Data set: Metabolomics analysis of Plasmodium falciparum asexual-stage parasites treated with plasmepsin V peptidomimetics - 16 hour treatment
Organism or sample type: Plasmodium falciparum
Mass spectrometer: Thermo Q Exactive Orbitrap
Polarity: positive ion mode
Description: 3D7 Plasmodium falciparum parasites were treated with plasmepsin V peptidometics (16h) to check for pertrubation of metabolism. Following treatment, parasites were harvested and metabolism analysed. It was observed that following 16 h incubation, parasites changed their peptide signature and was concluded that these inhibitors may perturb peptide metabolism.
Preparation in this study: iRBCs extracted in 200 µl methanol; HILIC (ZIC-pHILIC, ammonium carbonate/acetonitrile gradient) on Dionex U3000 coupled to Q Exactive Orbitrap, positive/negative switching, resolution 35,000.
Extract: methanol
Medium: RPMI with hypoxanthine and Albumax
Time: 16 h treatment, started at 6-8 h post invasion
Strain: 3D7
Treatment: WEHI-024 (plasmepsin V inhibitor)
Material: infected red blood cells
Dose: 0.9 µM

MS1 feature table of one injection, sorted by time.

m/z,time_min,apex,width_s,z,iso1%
928.754,31.43,4.4e4,9,-,-
251.164,31.45,6.9e4,6,-,-
759.319,31.45,5.6e4,10,-,-
475.873,31.45,5.5e4,15,-,-
413.288,31.45,5.0e4,18,-,-
239.139,31.45,4.4e4,10,-,-
239.127,31.45,4.2e4,10,-,-
1200.715,31.45,3.9e4,13,-,-
707.809,31.48,4.4e4,4,-,-
340.315,31.50,4.1e4,10,-,-
1192.719,31.51,3.6e4,5,-,-
706.339,31.54,5.1e4,8,-,-
1012.737,31.54,4.9e4,18,-,-
340.328,31.54,4.0e4,19,-,-
770.310,31.54,3.6e4,16,-,-
1102.732,31.58,3.5e4,11,-,-
759.320,31.59,5.3e4,17,-,-
453.410,31.71,6.1e4,9,-,-
227.199,31.71,4.3e4,6,-,-
958.285,31.72,4.7e4,6,-,-
885.292,31.72,4.4e4,14,-,-
790.319,31.72,4.4e4,5,-,-
453.891,31.72,3.9e4,5,-,-
623.827,31.74,4.9e4,12,-,-
843.802,31.79,4.4e4,16,-,-
499.828,31.79,4.3e4,10,-,-
928.755,31.85,4.1e4,8,-,-
759.319,31.88,5.6e4,10,2,75
